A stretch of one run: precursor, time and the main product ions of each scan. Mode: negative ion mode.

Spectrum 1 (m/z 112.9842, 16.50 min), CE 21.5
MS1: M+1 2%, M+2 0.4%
{"m_z": [68.9942,112.9842],
 "h": [100.0,10.7]}

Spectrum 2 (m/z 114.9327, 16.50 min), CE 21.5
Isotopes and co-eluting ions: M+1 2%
{"m_z": [68.9942,97.9297,99.9243,114.9327],
 "h": [19.6,13.7,76.2,100.0]}

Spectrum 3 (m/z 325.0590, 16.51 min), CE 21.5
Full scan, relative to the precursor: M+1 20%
{"m_z": [68.9370,68.9412,133.9210,161.0168,162.0249,163.0325,175.8663,190.1049,240.1687,307.2216,325.0588],
 "h": [25.5,14.2,1.3,1.4,30.2,13.6,1.4,1.3,1.7,2.0,100.0]}

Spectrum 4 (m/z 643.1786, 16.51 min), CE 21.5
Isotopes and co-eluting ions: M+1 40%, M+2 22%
{"m_z": [100.9320,115.9194,158.9745],
 "h": [20.0,46.0,100.0]}

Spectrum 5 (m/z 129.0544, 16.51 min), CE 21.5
{"m_z": [84.9367,85.0279,99.9243,101.0225,110.1237,129.0542],
 "h": [24.8,72.0,100.0,33.0,22.2,30.7]}

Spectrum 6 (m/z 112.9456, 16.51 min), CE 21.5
{"m_z": [68.9942],
 "h": [100.0]}

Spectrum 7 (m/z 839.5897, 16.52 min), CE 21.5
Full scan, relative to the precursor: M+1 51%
{"m_z": [69.9119,153.1854,163.0325,253.0925,279.2332,295.2643,331.3831,348.9380,579.1025],
 "h": [59.8,5.1,5.6,8.0,100.0,97.0,5.8,5.6,6.4]}

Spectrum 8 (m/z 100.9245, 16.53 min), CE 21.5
{"m_z": [99.9244,100.9023,100.9246,100.9322,100.9653],
 "h": [31.1,0.6,30.1,100.0,1.0]}

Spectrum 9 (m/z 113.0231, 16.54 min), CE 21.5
{"m_z": [68.9942],
 "h": [100.0]}

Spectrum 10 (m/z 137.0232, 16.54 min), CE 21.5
{"m_z": [69.0176,76.0827,93.0331,108.0201,137.0234],
 "h": [6.6,6.9,80.8,15.0,100.0]}

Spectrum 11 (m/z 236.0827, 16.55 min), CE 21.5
{"m_z": [73.9949,87.9238,91.9300,103.9186,107.9247,124.0716,157.9786,173.9160,174.0083,176.0242,178.0401,204.9392,221.9562,236.0837],
 "h": [6.9,8.7,17.8,22.5,13.5,7.1,7.1,7.4,22.7,65.2,100.0,10.2,9.7,16.5]}

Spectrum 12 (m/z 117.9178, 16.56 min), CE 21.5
{"m_z": [99.9243,100.9245,101.9229,117.9178],
 "h": [100.0,13.9,4.1,34.7]}

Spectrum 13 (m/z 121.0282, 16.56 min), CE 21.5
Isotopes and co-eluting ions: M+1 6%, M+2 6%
{"m_z": [52.9585,94.0284,121.0282],
 "h": [3.5,5.4,100.0]}

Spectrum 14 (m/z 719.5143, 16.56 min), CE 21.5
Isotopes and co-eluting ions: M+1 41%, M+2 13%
{"m_z": [79.9482,255.2332,283.2630,434.7109,493.4884,562.3857,719.5135],
 "h": [6.3,3.4,3.5,1.8,1.4,1.8,100.0]}

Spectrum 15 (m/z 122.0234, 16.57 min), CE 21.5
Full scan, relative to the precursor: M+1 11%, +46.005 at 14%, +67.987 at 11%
{"m_z": [70.2234,70.2278,94.0282,109.4601,122.0235],
 "h": [19.8,12.8,28.5,3.9,100.0]}

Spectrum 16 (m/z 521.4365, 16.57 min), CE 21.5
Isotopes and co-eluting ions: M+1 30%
{"m_z": [57.9386,70.8780,115.9903,118.8440,129.1329,135.9323,294.7443,449.4206,456.3846,521.4359],
 "h": [5.2,1.7,1.3,1.5,1.7,1.4,1.6,1.9,2.1,100.0]}

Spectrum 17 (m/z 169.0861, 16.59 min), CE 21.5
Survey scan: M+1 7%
{"m_z": [71.0487,125.0596,125.0959,169.0860],
 "h": [11.7,11.7,100.0,43.4]}

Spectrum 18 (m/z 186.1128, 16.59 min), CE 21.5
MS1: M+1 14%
{"m_z": [99.9245,125.0959,127.8879,139.8878,142.8969,158.8917,186.1127],
 "h": [2.9,59.6,2.7,2.7,11.5,16.2,100.0]}

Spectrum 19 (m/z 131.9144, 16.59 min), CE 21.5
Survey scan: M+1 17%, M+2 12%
{"m_z": [99.9244,100.9322,115.9194],
 "h": [5.8,6.3,100.0]}

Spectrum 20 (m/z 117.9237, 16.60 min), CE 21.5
{"m_z": [99.9244,100.9245,117.9273],
 "h": [66.1,9.3,100.0]}

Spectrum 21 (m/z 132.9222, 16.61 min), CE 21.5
{"m_z": [100.9322,115.9193,132.9222],
 "h": [9.7,100.0,19.2]}

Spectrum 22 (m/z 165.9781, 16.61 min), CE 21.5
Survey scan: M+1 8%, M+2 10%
{"m_z": [69.9873,69.9916,134.0057,165.9781],
 "h": [1.5,0.9,0.7,100.0]}

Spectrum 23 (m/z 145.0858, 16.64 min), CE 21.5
{"m_z": [83.0488,99.9241,100.9322,101.0595,101.9322,115.9193,116.9195,145.0861],
 "h": [4.4,6.3,70.2,4.1,8.9,100.0,12.0,4.0]}

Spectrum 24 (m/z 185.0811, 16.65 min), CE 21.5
{"m_z": [97.0646,99.9246,111.1340,123.0802,125.0958,140.8668,140.8987,141.0908,141.9043,156.8937,157.0857,166.9148,185.0810],
 "h": [5.2,4.2,4.0,4.4,19.4,5.5,61.1,56.1,4.2,100.0,4.4,4.0,41.9]}

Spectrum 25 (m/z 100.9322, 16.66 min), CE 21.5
{"m_z": [83.9293,100.9321],
 "h": [0.5,100.0]}

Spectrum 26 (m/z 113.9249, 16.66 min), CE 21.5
{"m_z": [68.9943,69.9976,70.8915,97.9299,113.9249],
 "h": [42.7,38.4,4.5,11.0,100.0]}

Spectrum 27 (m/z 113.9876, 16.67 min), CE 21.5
{"m_z": [68.9943,69.9976,97.9300,113.9877],
 "h": [100.0,84.7,25.0,17.8]}

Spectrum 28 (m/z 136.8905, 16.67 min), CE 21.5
{"m_z": [71.0464,83.9385,93.0331,99.9239,108.8985,124.0149,136.8905],
 "h": [1.1,1.3,18.1,1.3,1.4,1.2,100.0]}

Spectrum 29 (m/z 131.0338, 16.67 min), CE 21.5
{"m_z": [69.0328,85.0644,87.0438,98.9376,99.9244,113.0230,113.9249,131.0337],
 "h": [4.0,17.6,26.6,5.0,32.6,7.4,100.0,13.4]}

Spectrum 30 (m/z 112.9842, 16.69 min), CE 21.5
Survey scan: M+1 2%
{"m_z": [68.9942,112.9842],
 "h": [100.0,10.1]}

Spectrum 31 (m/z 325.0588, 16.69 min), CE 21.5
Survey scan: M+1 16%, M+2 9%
{"m_z": [162.0246,163.0323,175.8652,307.2200,308.2849,325.0588],
 "h": [33.8,14.1,2.9,2.9,1.8,100.0]}

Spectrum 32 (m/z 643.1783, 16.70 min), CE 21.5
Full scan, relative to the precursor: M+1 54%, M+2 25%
{"m_z": [70.9664,100.9319,115.9192,158.9745],
 "h": [18.4,19.8,50.8,100.0]}

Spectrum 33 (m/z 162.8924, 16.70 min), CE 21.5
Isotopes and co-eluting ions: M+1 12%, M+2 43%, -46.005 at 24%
{"m_z": [99.9248,101.9230,118.9233,118.9914,119.0490,119.8753,162.8925],
 "h": [1.5,2.5,4.6,6.5,8.3,1.6,100.0]}

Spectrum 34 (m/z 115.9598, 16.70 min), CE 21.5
{"m_z": [99.9243],
 "h": [100.0]}

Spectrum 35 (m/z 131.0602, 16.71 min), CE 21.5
{"m_z": [62.0495,85.0641,87.0436,98.9379,99.9244,113.9249,131.0604],
 "h": [3.0,13.3,28.8,3.1,17.9,62.1,100.0]}

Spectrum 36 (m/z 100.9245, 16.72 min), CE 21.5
{"m_z": [99.9243,100.9009,100.9246,100.9321,100.9665,101.0229],
 "h": [29.6,0.7,29.3,100.0,0.7,0.6]}

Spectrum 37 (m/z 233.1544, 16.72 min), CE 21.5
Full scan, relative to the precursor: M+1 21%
{"m_z": [97.0643,113.0842,159.0643,188.9407,211.8612,233.1540],
 "h": [1.4,1.0,1.8,1.1,1.0,100.0]}

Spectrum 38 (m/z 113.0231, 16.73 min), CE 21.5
{"m_z": [68.9942],
 "h": [100.0]}

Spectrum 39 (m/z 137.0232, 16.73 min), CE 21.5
{"m_z": [70.9108,70.9142,84.9317,93.0331,137.0232],
 "h": [48.7,9.6,7.4,99.9,100.0]}

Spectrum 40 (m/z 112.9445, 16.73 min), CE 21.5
{"m_z": [68.9942],
 "h": [100.0]}

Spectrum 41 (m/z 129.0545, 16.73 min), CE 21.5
{"m_z": [84.9370,85.0280,99.9245,101.0233,129.0542],
 "h": [25.5,100.0,79.3,26.1,32.4]}

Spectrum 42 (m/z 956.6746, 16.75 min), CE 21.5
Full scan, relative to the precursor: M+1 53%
{"m_z": [82.0588,279.2328,476.2779,738.5082],
 "h": [5.5,78.7,5.5,100.0]}

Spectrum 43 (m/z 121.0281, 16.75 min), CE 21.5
{"m_z": [84.8819,94.0282,121.0282],
 "h": [2.3,6.8,100.0]}

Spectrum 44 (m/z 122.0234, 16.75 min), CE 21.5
{"m_z": [66.0549,94.0284,122.0234],
 "h": [4.7,32.4,100.0]}

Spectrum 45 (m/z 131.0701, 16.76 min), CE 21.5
{"m_z": [69.0331,85.0643,87.0436,94.1111,99.9243,113.9250,131.0699],
 "h": [6.3,14.5,63.0,6.0,44.9,100.0,48.3]}

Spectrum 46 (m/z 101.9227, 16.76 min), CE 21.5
{"m_z": [69.9128,99.9243,101.9227],
 "h": [22.6,100.0,73.2]}

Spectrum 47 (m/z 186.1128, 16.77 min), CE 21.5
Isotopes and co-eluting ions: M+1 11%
{"m_z": [125.0959,126.0981,142.0944,142.1226,142.8970,158.8923,186.1127],
 "h": [55.3,2.2,2.9,2.6,9.9,17.6,100.0]}

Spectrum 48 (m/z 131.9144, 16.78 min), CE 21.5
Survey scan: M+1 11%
{"m_z": [99.9243,100.9321,115.9193],
 "h": [6.8,5.9,100.0]}

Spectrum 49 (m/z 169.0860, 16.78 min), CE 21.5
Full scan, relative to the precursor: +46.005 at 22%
{"m_z": [71.0485,97.0644,125.0595,125.0958,169.0860],
 "h": [9.4,7.4,11.9,100.0,47.4]}

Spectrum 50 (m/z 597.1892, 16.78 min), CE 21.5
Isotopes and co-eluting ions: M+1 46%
{"m_z": [52.9948,70.0470,70.0513,100.9320,112.9841,115.9195,158.9745,160.9604,163.0331,178.1870,194.0521,240.0754],
 "h": [4.8,23.1,23.2,18.7,16.2,46.3,100.0,4.9,5.5,5.0,5.3,5.2]}

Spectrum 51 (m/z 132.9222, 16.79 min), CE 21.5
{"m_z": [100.9321,115.9193,116.9194,132.9221],
 "h": [7.5,100.0,4.8,19.3]}

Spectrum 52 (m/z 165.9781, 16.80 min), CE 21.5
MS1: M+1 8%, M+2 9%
{"m_z": [57.9745,134.0058,165.9780],
 "h": [0.7,0.9,100.0]}

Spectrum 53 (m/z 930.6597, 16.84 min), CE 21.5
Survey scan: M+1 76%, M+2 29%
{"m_z": [255.2330,277.2172,712.4923],
 "h": [15.7,54.6,100.0]}

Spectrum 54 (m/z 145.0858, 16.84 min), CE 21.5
{"m_z": [83.0487,99.9243,100.9322,101.0594,101.9322,115.9193,116.9194,116.9273,145.0857],
 "h": [6.1,6.3,58.6,7.1,6.0,100.0,11.2,4.1,5.8]}

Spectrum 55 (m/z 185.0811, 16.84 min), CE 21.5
{"m_z": [93.9815,97.0642,113.0957,123.0802,125.0960,140.8987,141.0909,156.8938,185.0809],
 "h": [4.5,5.1,4.2,10.2,22.6,59.8,65.6,100.0,49.0]}

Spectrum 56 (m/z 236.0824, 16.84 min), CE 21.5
{"m_z": [52.9921,91.9296,103.9185,130.8677,145.9297,174.0083,176.0247,178.0396,194.0354,236.0845],
 "h": [9.6,14.7,24.6,11.9,10.7,27.3,100.0,83.7,16.1,15.3]}

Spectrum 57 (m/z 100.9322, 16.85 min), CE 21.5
{"m_z": [99.9243,100.8972,100.9026,100.9246,100.9321,100.9649,101.0232],
 "h": [34.1,0.6,0.7,34.2,100.0,0.7,0.7]}

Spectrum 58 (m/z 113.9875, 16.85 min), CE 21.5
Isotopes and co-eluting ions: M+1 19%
{"m_z": [68.9942,69.9976,70.8921,97.9297,113.9875],
 "h": [100.0,88.4,11.4,13.7,18.6]}

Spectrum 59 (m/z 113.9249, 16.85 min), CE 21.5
{"m_z": [68.9942,69.9976,70.0283,97.9298,113.9249],
 "h": [81.1,73.0,3.3,9.7,100.0]}

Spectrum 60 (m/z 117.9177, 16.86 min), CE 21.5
{"m_z": [99.9243,100.9245,101.9226,117.9177],
 "h": [100.0,18.2,4.1,38.6]}

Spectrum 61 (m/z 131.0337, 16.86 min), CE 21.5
{"m_z": [85.0644,86.9731,87.0436,98.9378,99.9245,113.9247,131.0336],
 "h": [30.7,9.4,70.8,14.6,32.4,100.0,35.2]}

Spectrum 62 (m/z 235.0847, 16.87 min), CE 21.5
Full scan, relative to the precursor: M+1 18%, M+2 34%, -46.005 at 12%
{"m_z": [50.9419,90.9323,102.9324,103.9187,106.9273,128.9841,145.0157,146.9590,173.0110,202.9398],
 "h": [16.4,38.6,15.8,22.1,27.9,42.5,100.0,31.4,24.8,22.0]}

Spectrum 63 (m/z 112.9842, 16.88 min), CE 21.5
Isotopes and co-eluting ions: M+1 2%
{"m_z": [68.9942,112.9842],
 "h": [100.0,10.2]}

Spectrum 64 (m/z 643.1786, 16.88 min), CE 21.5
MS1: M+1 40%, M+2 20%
{"m_z": [100.9317,115.9193,158.9744,319.8798,465.7086],
 "h": [17.6,51.0,100.0,4.3,4.1]}

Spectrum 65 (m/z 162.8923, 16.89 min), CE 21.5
{"m_z": [101.9227,116.9269,118.9231,118.9914,119.0122,119.0487,162.8925],
 "h": [4.1,2.2,6.1,6.1,1.9,10.2,100.0]}

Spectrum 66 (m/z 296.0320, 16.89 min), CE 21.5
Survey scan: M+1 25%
{"m_z": [119.0505,141.8304,244.2418,296.0321],
 "h": [3.1,3.3,3.3,100.0]}

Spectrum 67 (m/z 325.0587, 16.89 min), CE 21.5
{"m_z": [54.0656,74.8744,162.0246,163.0323,164.9284,225.0034,282.8790,325.0587],
 "h": [2.4,2.0,24.3,14.7,2.5,2.4,2.6,100.0]}

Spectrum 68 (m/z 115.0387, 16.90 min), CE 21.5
{"m_z": [68.9942,97.9298,99.9243],
 "h": [28.9,15.2,100.0]}

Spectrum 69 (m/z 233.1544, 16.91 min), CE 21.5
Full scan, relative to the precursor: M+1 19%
{"m_z": [53.9015,83.0486,95.0481,100.1145,157.8845,159.0648,188.9419,201.9414,221.9134,228.0565,233.1540],
 "h": [0.7,1.5,0.8,0.8,0.9,2.2,1.1,0.9,1.1,0.8,100.0]}

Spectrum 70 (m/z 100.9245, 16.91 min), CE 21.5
{"m_z": [70.9091,100.9246],
 "h": [6.5,100.0]}

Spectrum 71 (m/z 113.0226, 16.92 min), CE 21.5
{"m_z": [68.9942],
 "h": [100.0]}

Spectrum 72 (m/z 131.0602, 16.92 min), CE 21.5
{"m_z": [61.0660,85.0645,87.0436,99.9244,113.9248,131.0603],
 "h": [2.5,11.3,23.7,10.4,41.4,100.0]}

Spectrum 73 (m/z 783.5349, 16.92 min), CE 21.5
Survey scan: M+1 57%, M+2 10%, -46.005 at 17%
{"m_z": [81.9498,147.0551,163.0326,737.5295],
 "h": [4.9,9.1,33.1,100.0]}

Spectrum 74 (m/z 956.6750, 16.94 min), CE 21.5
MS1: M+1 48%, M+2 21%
{"m_z": [82.0589,279.2330,476.2780,738.5082],
 "h": [5.9,83.3,5.0,100.0]}

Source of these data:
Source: Solanum lycopersicum
Acquired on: Thermo Q Exactive Plus Orbitrap
Material: roots
Extract: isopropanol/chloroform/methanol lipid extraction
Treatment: control (no waterlogging)
Method: C30 reversed phase, negative mode
Strain: Moneymaker
Data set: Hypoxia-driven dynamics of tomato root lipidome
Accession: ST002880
